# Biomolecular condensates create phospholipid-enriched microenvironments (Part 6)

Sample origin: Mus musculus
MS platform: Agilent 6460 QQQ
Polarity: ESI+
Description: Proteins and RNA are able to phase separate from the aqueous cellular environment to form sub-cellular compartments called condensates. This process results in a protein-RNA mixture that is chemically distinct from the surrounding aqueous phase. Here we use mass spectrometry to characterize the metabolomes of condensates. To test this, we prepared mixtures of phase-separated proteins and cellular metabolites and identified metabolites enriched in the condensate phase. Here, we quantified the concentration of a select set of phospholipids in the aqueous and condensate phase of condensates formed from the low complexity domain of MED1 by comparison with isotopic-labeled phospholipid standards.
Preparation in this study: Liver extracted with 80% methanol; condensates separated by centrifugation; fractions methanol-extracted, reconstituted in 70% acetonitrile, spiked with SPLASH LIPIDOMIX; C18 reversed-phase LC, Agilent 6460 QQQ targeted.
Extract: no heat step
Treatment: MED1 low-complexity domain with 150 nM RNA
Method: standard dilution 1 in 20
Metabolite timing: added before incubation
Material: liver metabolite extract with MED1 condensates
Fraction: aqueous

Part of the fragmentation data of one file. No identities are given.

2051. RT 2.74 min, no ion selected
strong (>30%): 184.100

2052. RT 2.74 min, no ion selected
strong (>30%): 184.100

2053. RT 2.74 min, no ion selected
strong (>30%): 184.100

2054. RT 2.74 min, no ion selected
strong (>30%): 184.100

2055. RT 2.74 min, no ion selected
strong (>30%): 184.100

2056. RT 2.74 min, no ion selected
strong (>30%): 346.300

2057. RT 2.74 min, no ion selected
strong (>30%): 627.500

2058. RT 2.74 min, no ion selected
strong (>30%): 605.600

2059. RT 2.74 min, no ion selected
strong (>30%): 649.500

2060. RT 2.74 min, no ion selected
strong (>30%): 627.500

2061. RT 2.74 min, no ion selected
strong (>30%): 625.500

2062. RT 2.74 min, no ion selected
strong (>30%): 623.500
